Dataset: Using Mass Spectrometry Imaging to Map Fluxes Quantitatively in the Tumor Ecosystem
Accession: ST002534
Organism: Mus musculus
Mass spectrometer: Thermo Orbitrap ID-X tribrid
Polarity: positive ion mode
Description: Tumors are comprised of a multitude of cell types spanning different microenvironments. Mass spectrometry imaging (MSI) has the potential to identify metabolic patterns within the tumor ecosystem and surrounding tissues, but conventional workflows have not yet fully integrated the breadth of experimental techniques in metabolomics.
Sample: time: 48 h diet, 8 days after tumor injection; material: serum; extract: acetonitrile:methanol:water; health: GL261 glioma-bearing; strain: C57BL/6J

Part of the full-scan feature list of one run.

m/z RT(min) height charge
179.077 6.86 2.6e4 -
304.121 6.86 2.3e4 -
112.087 6.86 2.1e4 -
219.073 6.86 1.6e4 -
116.107 6.86 7.4e3 -
137.060 6.86 6.9e3 -
121.071 6.89 9.3e4 -
101.035 6.89 5.3e4 -
306.149 6.89 4.9e4 -
157.074 6.89 4.3e4 -
308.156 6.89 4.0e4 -
307.152 6.89 4.0e4 -
238.045 6.89 3.3e4 -
305.145 6.89 3.2e4 -
309.159 6.89 3.2e4 -
102.038 6.89 2.1e4 -
106.052 6.89 2.0e4 -
180.080 6.89 1.9e4 -
241.055 6.89 1.3e4 -
241.155 6.89 1.2e4 -
314.915 6.89 8.8e3 -
127.075 6.89 8.1e3 -
227.114 6.93 1.0e5 -
228.117 6.93 5.4e4 -
229.120 6.93 3.9e4 -
230.124 6.93 2.6e4 -
190.993 6.93 1.3e4 -
149.132 6.93 8.4e3 -
214.180 6.96 1.6e4 -
176.098 6.96 1.5e4 -
290.160 6.96 8.9e3 -
201.095 7.00 1.4e5 -
115.078 7.00 1.3e5 -
72.072 7.00 1.1e5 -
71.068 7.00 9.9e4 -
352.202 7.00 9.0e4 -
202.098 7.00 8.7e4 -
86.060 7.00 7.3e4 -
115.058 7.00 6.8e4 -
214.059 7.00 6.2e4 -
220.067 7.00 6.0e4 -
374.184 7.00 5.9e4 -
351.199 7.00 5.7e4 -
73.075 7.00 5.5e4 -
221.070 7.00 5.3e4 -
354.209 7.00 5.2e4 -
375.187 7.00 4.0e4 -
355.212 7.00 3.9e4 -
373.181 7.00 3.9e4 -
87.063 7.00 3.6e4 -
203.102 7.00 3.6e4 -
116.062 7.00 2.2e4 -
142.069 7.00 2.1e4 -
222.073 7.00 1.7e4 -
254.080 7.00 1.3e4 -
119.081 7.00 1.2e4 -
142.050 7.00 8.6e3 -
221.117 7.00 7.8e3 -
148.097 7.00 7.8e3 -
191.179 7.00 6.5e3 -
193.105 7.00 6.2e3 -
114.055 7.04 8.8e4 -
116.081 7.04 7.9e4 -
133.097 7.04 7.4e4 -
353.205 7.04 6.9e4 -
165.097 7.04 5.7e4 -
182.123 7.04 5.4e4 -
150.091 7.04 5.2e4 -
235.092 7.04 4.6e4 -
215.062 7.04 4.4e4 1
141.066 7.04 3.7e4 -
236.096 7.04 3.5e4 -
177.101 7.04 3.5e4 -
177.100 7.04 3.5e4 -
237.099 7.04 3.3e4 -
238.102 7.04 2.9e4 -
151.096 7.04 2.5e4 -
160.084 7.04 2.5e4 -
130.097 7.04 2.2e4 -
131.101 7.04 2.1e4 -
160.074 7.04 2.1e4 -
158.092 7.04 2.0e4 -
161.077 7.04 2.0e4 -
118.097 7.04 2.0e4 -
74.079 7.04 1.9e4 -
158.118 7.04 1.9e4 -
239.106 7.04 1.7e4 -
204.123 7.04 1.2e4 -
135.104 7.04 1.1e4 -
188.070 7.04 1.1e4 -
131.082 7.04 1.1e4 -
177.127 7.04 9.0e3 -
257.073 7.04 7.5e3 -
149.096 7.04 7.2e3 -
144.066 7.04 6.9e3 -
212.043 7.07 5.4e4 -
193.122 7.07 1.3e4 -
154.061 7.07 1.2e4 -
122.027 7.07 1.1e4 -
190.957 7.07 9.5e3 -
140.082 7.07 8.8e3 -
333.334 7.07 7.9e3 -
81.053 7.07 7.8e3 -
147.931 7.07 7.1e3 -
146.984 7.07 6.8e3 -
820.869 7.11 1.7e5 2
263.013 7.11 1.7e5 1
151.983 7.11 2.8e4 -
244.041 7.11 1.8e4 -
170.154 7.11 8.1e3 -
284.995 7.15 3.4e4 -
156.081 7.15 3.2e4 -
831.859 7.15 1.9e4 2
835.371 7.15 1.6e4 2
837.378 7.15 1.3e4 -
123.102 7.15 7.4e3 -
234.077 7.18 7.9e4 -
262.103 7.18 3.4e4 -
264.110 7.18 2.7e4 -
263.107 7.18 2.4e4 -
157.170 7.18 2.4e4 -
770.345 7.18 2.2e4 2
122.093 7.18 2.2e4 -
265.113 7.18 1.9e4 -
182.190 7.18 1.6e4 -
772.853 7.18 1.3e4 2
250.051 7.18 1.1e4 -
168.077 7.18 9.5e3 -
284.085 7.18 9.4e3 -
834.368 7.18 8.8e3 -
155.118 7.18 7.4e3 -
156.073 7.22 4.0e4 -
166.086 7.22 3.8e4 -
131.053 7.22 3.2e4 -
142.026 7.22 3.0e4 -
204.134 7.22 2.8e4 -
126.066 7.22 2.2e4 -
133.060 7.22 1.9e4 -
367.066 7.22 1.7e4 -
144.979 7.22 1.1e4 -
172.072 7.22 1.1e4 -
220.004 7.22 1.1e4 -
365.106 7.22 1.0e4 -
776.866 7.22 1.0e4 -
122.081 7.22 8.9e3 -
234.149 7.22 8.8e3 -
537.535 7.22 6.8e3 -
237.148 7.22 6.1e3 -
85.065 7.22 5.9e3 -
129.139 7.25 8.2e3 -
133.086 7.25 5.8e3 -
182.003 7.29 1.0e4 -
96.064 7.29 9.7e3 -
141.102 7.29 7.7e3 -
178.993 7.33 4.3e4 -
82.053 7.33 3.8e4 -
179.996 7.33 2.0e4 -
180.999 7.33 1.4e4 -
393.298 7.33 8.8e3 -
200.975 7.33 7.4e3 -
147.080 7.33 5.9e3 -
118.065 7.37 7.1e4 -
130.161 7.37 7.3e3 -
377.146 7.40 8.5e4 -
372.190 7.40 7.7e4 -
112.051 7.40 2.0e4 -
376.142 7.40 1.1e4 -
393.120 7.40 1.0e4 -
158.081 7.44 2.0e4 -
203.053 7.44 1.7e4 -
110.069 7.44 1.4e4 -
254.939 7.44 1.2e4 -
337.153 7.44 1.1e4 -
135.117 7.44 7.4e3 -
277.180 7.44 6.0e3 -
132.081 7.44 5.9e3 -
178.059 7.48 8.4e4 -
220.925 7.48 6.4e4 -
142.948 7.48 4.8e4 -
300.892 7.48 1.7e4 -
338.886 7.48 1.6e4 -
276.921 7.48 1.4e4 -
360.868 7.48 1.4e4 -
316.904 7.48 1.3e4 -
236.899 7.48 9.2e3 -
220.133 7.48 8.6e3 -
360.858 7.48 7.5e3 -
369.061 7.48 6.2e3 -
119.069 7.48 6.1e3 -
124.059 7.48 5.5e3 -
133.105 7.48 5.5e3 -
454.347 7.48 5.5e3 -
332.926 7.48 5.4e3 -
110.073 7.51 2.5e4 -
287.018 7.51 9.9e3 -
262.907 7.51 5.6e3 -
159.117 7.51 4.8e3 -
156.080 7.55 3.3e4 -
164.930 7.55 3.2e4 -
255.159 7.55 9.5e3 -
80.024 7.55 7.6e3 -
180.904 7.55 6.6e3 -
108.056 7.55 6.0e3 -
147.092 7.55 6.0e3 -
242.907 7.59 1.4e4 -
193.134 7.59 7.9e3 -
185.117 7.59 6.2e3 -
178.086 7.59 5.7e3 -
218.211 7.59 4.8e3 -
200.041 7.62 3.6e4 -
234.918 7.62 6.4e3 -
336.897 7.62 6.2e3 -
223.075 7.66 1.9e4 -
167.143 7.66 5.6e3 -
276.155 7.70 6.3e4 -
278.162 7.70 3.3e4 -
277.159 7.70 3.2e4 -
279.165 7.70 2.3e4 -
122.094 7.70 2.2e4 -
399.144 7.70 2.0e4 -
298.903 7.70 1.7e4 -
156.082 7.70 1.6e4 -
298.137 7.70 1.4e4 -
144.979 7.70 1.3e4 -
102.130 7.70 1.2e4 -
376.890 7.70 9.7e3 -
146.983 7.70 8.7e3 -
209.033 7.70 7.4e3 -
174.077 7.70 6.6e3 -
232.140 7.73 2.1e4 -
138.066 7.73 2.0e4 -
110.069 7.73 2.0e4 -
291.130 7.73 1.8e4 -
293.136 7.73 1.4e4 -
261.121 7.73 1.2e4 -
123.093 7.73 9.3e3 -
234.185 7.73 8.5e3 -
212.164 7.73 7.6e3 -
226.122 7.73 7.0e3 -
91.095 7.73 6.9e3 -
168.102 7.73 6.9e3 -
144.138 7.73 6.8e3 -
200.128 7.73 6.4e3 -
169.072 7.73 5.6e3 -
168.007 7.73 5.3e3 -
219.138 7.73 5.2e3 -
134.091 7.73 5.0e3 -
156.081 7.77 2.5e4 -
105.954 7.77 1.5e4 -
338.342 7.77 1.3e4 -
484.018 7.77 1.0e4 -
102.130 7.77 9.0e3 -
485.022 7.77 8.5e3 -
186.149 7.77 8.0e3 -
213.149 7.77 7.8e3 -
158.083 7.77 6.9e3 -
122.081 7.77 6.5e3 -
428.098 7.81 1.7e5 -
430.105 7.81 1.4e5 -
370.074 7.81 9.0e4 -
449.077 7.81 8.9e4 -
372.080 7.81 5.7e4 -
371.077 7.81 5.7e4 -
194.988 7.81 5.3e4 -
451.084 7.81 5.3e4 -
450.080 7.81 5.2e4 -
452.087 7.81 4.3e4 -
432.112 7.81 4.0e4 1
373.084 7.81 3.9e4 -
106.053 7.81 2.2e4 -
453.090 7.81 2.1e4 -
374.087 7.81 2.0e4 -
392.056 7.81 2.0e4 -
473.066 7.81 1.7e4 1
394.062 7.81 1.4e4 -
393.059 7.81 1.4e4 -
483.015 7.81 1.4e4 -
431.098 7.81 1.4e4 -
298.053 7.81 1.3e4 -
375.091 7.81 1.2e4 -
107.085 7.81 1.1e4 -
137.060 7.81 9.6e3 -
146.081 7.81 9.4e3 -
251.185 7.81 8.2e3 -
277.180 7.81 7.3e3 -
85.076 7.81 7.2e3 -
153.066 7.81 7.1e3 -
197.117 7.81 6.7e3 -
454.347 7.81 6.7e3 -
327.141 7.81 6.5e3 -
92.071 7.81 5.8e3 -
431.108 7.85 6.5e4 -
156.073 7.85 2.6e4 -
216.970 7.85 1.9e4 -
471.059 7.85 1.7e4 -
454.094 7.85 1.3e4 -
472.062 7.85 1.0e4 -
395.066 7.85 9.8e3 -
432.101 7.85 9.3e3 -
301.170 7.85 8.9e3 -
212.128 7.85 6.6e3 -
226.144 7.85 6.3e3 -
246.206 7.85 5.0e3 -
101.107 7.88 6.0e4 -
343.192 7.88 5.8e4 1
132.077 7.88 4.2e4 -
315.186 7.88 2.2e4 -
265.177 7.88 1.7e4 -
340.182 7.88 1.5e4 -
341.185 7.88 1.4e4 -
73.076 7.88 1.3e4 -
342.189 7.88 1.2e4 -
338.175 7.88 1.2e4 -
179.126 7.88 7.1e3 -
283.175 7.88 6.6e3 -
257.150 7.88 6.4e3 -
191.179 7.88 5.4e3 -
220.935 7.92 6.6e4 -
110.074 7.92 2.3e4 -
280.902 7.92 1.3e4 -
198.113 7.92 6.2e3 -
167.081 7.92 6.1e3 -
416.873 7.92 5.9e3 -
224.128 7.92 5.5e3 -
128.954 7.96 9.6e4 -
276.930 7.96 5.0e4 -
161.128 7.96 2.2e4 -
354.908 7.96 2.2e4 -
144.928 7.96 2.2e4 -
314.915 7.96 2.1e4 -
298.912 7.96 1.7e4 -
106.053 7.96 1.7e4 -
242.917 7.96 1.4e4 -
150.055 7.96 7.5e3 -
240.142 7.96 6.9e3 -
202.925 7.96 6.0e3 -
218.211 7.96 5.2e3 -
236.909 7.99 9.9e3 -
164.921 8.03 9.9e4 -
180.894 8.03 1.6e4 -
340.884 8.03 1.5e4 -
83.049 8.03 1.5e4 -
318.893 8.03 9.5e3 -
184.064 8.03 9.5e3 -
135.117 8.03 6.8e3 -
98.096 8.03 5.3e3 -
115.095 8.03 4.9e3 -
274.274 8.03 4.8e3 -
70.065 8.07 8.9e4 -
262.888 8.07 7.4e4 -
176.962 8.07 3.4e4 -
198.943 8.07 1.9e4 -
220.916 8.07 1.9e4 -
113.035 8.07 1.5e4 -
284.870 8.07 1.5e4 -
181.122 8.07 1.1e4 -
95.049 8.07 9.4e3 -
218.975 8.07 9.2e3 -
119.060 8.07 6.3e3 -
237.185 8.07 6.3e3 -
148.087 8.07 6.0e3 -
193.159 8.07 5.5e3 -
92.033 8.07 4.1e3 -
137.983 8.10 4.0e4 -
106.089 8.10 2.8e4 -
257.932 8.10 2.3e4 -
158.912 8.10 2.1e4 -
278.862 8.10 1.8e4 -
382.837 8.10 1.5e4 -
438.852 8.10 7.9e3 -
83.086 8.10 6.8e3 -
393.831 8.10 5.5e3 -
181.142 8.10 5.3e3 -
121.065 8.10 5.0e3 -
115.123 8.14 4.1e4 -
258.920 8.14 3.7e4 -
252.977 8.14 3.2e4 -
318.902 8.14 2.7e4 -
248.022 8.14 1.9e4 -
133.028 8.14 1.7e4 -
153.091 8.14 1.7e4 -
116.107 8.14 1.7e4 -
304.175 8.14 8.8e3 -
482.363 8.14 7.4e3 -
396.880 8.14 6.7e3 -
251.185 8.14 6.7e3 -
334.186 8.14 6.5e3 -
537.535 8.14 6.0e3 -
167.118 8.14 5.8e3 -
165.127 8.14 4.8e3 -
208.133 8.14 4.8e3 -
253.964 8.18 4.1e4 -
416.873 8.18 3.1e4 -
313.947 8.18 1.4e4 -
206.140 8.18 7.0e3 -
253.143 8.18 6.3e3 -
146.977 8.18 6.1e3 -
271.975 8.18 5.6e3 -
119.069 8.18 5.4e3 -
132.965 8.18 4.7e3 -
